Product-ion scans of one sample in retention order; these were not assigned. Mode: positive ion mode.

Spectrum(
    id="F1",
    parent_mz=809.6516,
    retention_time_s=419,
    ions=[(125.0002,1),(184.0737,43),(625.5150,1),(626.5193,3),(750.5103,5),(786.5981,4),(791.6389,2),(807.0453,1),(809.6424,100)]
)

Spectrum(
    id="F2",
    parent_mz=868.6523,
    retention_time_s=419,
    ions=[(184.0731,11),(810.5967,100),(868.6499,16)]
)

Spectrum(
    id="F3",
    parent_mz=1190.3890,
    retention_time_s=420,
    ions=[(184.0723,11),(625.5149,4),(749.5051,4),(760.5809,14),(761.5938,3),(774.5981,8),(782.5606,3),(784.5706,3),(784.5967,4),(786.5995,100),(787.6024,20),(788.6010,4),(808.5775,87),(809.5833,8),(810.5984,27),(811.5961,6),(834.5931,5),(1190.3744,26)]
)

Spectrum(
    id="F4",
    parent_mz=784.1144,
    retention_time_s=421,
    ions=[(124.9993,2),(184.0732,100),(185.0764,4)]
)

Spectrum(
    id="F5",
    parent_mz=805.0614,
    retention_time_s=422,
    ions=[(184.0733,100),(185.0764,13),(502.3205,17),(506.3581,8),(506.3878,5),(519.2803,2),(526.3376,3),(603.5253,5),(603.5507,3),(605.5426,3),(663.4351,5),(663.5223,3),(746.4904,3),(746.5344,3),(746.6273,2),(747.5859,3),(760.5991,6),(782.5721,39),(786.5971,61),(786.6464,5),(786.6785,4),(787.5894,14),(787.6180,6),(788.5934,18),(788.7363,3),(789.5881,7),(789.6303,2),(800.5762,6),(805.0706,31)]
)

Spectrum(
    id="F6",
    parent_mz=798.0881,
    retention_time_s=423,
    ions=[(125.0002,3),(146.9820,2),(184.0733,100),(185.0753,8),(603.5311,4),(625.5142,13),(626.5185,7),(627.5332,6),(749.5038,13),(750.5104,10),(768.5566,7),(786.5961,85),(787.5978,75),(788.6073,4),(789.6041,2),(798.0872,17)]
)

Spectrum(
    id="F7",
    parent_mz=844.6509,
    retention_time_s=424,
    ions=[(184.0735,12),(786.5961,100),(844.6477,15)]
)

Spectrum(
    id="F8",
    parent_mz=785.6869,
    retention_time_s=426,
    ions=[(184.0738,100),(185.0771,12),(627.5323,2),(783.0680,3)]
)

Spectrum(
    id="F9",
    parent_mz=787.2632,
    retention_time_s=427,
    ions=[(86.0979,3),(125.0006,6),(184.0735,100),(185.0767,25),(785.0720,8)]
)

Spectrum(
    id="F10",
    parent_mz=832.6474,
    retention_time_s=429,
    ions=[(184.0736,24),(649.5153,12),(773.5101,13),(774.5987,100),(812.6133,14),(813.6172,8)]
)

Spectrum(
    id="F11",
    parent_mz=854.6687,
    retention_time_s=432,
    ions=[(184.0731,11),(796.6138,100)]
)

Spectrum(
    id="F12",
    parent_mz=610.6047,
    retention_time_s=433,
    ions=[(59.0629,100),(264.2674,10),(311.2595,11),(312.2626,20),(313.2628,12),(337.2762,8),(338.2771,16),(339.2813,12),(534.5202,17),(552.5366,6),(573.5043,3),(574.4852,6),(575.4941,66),(593.5067,16)]
)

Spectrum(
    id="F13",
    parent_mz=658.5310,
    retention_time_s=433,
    ions=[(311.2594,7),(335.2552,2),(337.2744,14),(339.2893,10),(341.3058,12),(342.3048,2),(361.2766,3),(387.2893,4),(605.5469,100),(623.5029,7),(623.5516,26),(641.5145,13),(641.5677,11),(658.5366,30)]
)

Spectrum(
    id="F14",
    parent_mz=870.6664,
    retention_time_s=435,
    ions=[(184.0734,10),(812.6107,100),(870.6638,14)]
)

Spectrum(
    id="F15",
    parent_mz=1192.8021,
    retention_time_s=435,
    ions=[(184.0739,2),(203.1059,1),(259.1685,26),(516.5147,1),(534.5227,5),(552.5312,3),(759.6382,1),(760.6422,1),(761.5730,1),(781.6116,1),(783.3387,1),(785.4656,1),(786.5912,2),(808.5843,1),(811.6044,1),(812.6113,8),(813.6114,2),(813.6364,1),(841.5455,1),(843.5294,1),(897.5872,2),(899.5748,1),(899.6169,1),(951.5326,1),(989.6040,1),(1007.5851,11),(1045.6434,1),(1063.6487,15),(1063.6992,1),(1119.7039,13),(1175.7706,9),(1192.7964,100)]
)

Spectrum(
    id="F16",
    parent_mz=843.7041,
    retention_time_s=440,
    ions=[(184.0738,20),(785.5721,5),(785.6470,100),(843.6938,14)]
)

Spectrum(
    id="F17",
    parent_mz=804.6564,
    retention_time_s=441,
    ions=[(184.0738,19),(386.2781,3),(387.2843,2),(419.3083,2),(663.5693,11),(746.5967,100),(804.6469,29)]
)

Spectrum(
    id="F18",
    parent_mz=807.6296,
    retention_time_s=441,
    ions=[(184.0744,10),(185.0748,1),(579.5377,1),(624.5677,9),(665.5657,1),(666.5556,1),(720.5569,1),(748.5535,18),(749.6067,1),(785.6420,1),(807.6252,100)]
)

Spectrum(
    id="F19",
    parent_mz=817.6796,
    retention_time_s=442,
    ions=[(184.0742,31),(759.6329,100)]
)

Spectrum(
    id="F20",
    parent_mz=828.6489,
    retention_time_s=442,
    ions=[(184.0744,22),(385.2759,14),(444.3255,8),(687.5729,5),(770.6000,100)]
)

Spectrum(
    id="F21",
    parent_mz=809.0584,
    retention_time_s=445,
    ions=[(124.9989,4),(184.0735,100),(185.0772,3),(579.5233,2),(624.5695,5),(625.5724,19),(667.5793,4),(748.5464,8),(748.5637,6),(749.5047,9),(749.5590,33),(774.5816,3),(784.5685,4),(788.6086,84),(789.6167,26),(800.6189,3),(806.0842,6)]
)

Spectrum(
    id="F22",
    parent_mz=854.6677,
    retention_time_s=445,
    ions=[(184.0735,13),(796.6160,100),(854.6697,15)]
)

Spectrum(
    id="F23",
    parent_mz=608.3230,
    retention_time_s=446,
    ions=[(223.0531,1),(224.0557,2),(225.0589,1),(243.2116,2),(261.2205,3),(272.2079,2),(273.2135,2),(274.2198,1),(279.1151,3),(280.1195,4),(281.1206,4),(282.1222,2),(285.2397,1),(311.2563,5),(313.2733,19),(335.1698,1),(335.2574,8),(336.1798,3),(337.1845,4),(337.2743,4),(338.1842,3),(339.2874,4),(495.2017,1),(552.2602,2),(573.4841,52),(591.4916,9),(608.3213,100)]
)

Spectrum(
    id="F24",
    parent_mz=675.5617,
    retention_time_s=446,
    ions=[(59.0638,22),(60.0376,1),(184.0727,11),(409.3362,2),(468.3811,1),(582.2346,3),(640.5232,9),(640.6160,3),(675.5607,100)]
)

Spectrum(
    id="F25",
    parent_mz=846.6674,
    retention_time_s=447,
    ions=[(184.0747,12),(788.6102,100)]
)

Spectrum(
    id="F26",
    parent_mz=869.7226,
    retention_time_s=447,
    ions=[(184.0743,19),(811.5762,2),(811.6633,100),(869.7161,14)]
)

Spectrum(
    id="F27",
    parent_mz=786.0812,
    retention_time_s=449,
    ions=[(125.0002,3),(184.0736,100),(185.0759,3),(767.6410,3)]
)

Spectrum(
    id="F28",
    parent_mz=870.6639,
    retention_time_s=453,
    ions=[(184.0734,13),(811.6650,2),(812.6182,100),(870.6572,25)]
)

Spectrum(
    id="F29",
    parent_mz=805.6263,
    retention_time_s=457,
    ions=[(184.0734,100),(185.0791,7),(186.0822,3),(359.2594,6),(360.2628,3),(446.3387,3),(622.5872,3),(664.5732,6),(746.4839,3),(746.5916,10),(746.6155,5),(747.6062,81),(752.5192,4),(773.6383,4),(773.6708,4),(774.6450,9),(776.1008,3),(788.6180,14),(789.6084,10),(795.6350,13),(796.6301,9),(799.6493,5),(800.6618,4)]
)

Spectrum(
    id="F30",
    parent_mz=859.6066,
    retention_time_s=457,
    ions=[(184.0738,11),(185.0770,3),(800.6187,3),(800.6684,9),(801.6649,100)]
)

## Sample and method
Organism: Homo sapiens
Study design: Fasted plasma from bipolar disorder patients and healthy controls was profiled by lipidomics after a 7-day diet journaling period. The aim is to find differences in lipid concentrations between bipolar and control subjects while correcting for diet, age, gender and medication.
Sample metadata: material: fasted plasma; clinical group: bipolar disorder (type I); method: positive mode QTOF
Title: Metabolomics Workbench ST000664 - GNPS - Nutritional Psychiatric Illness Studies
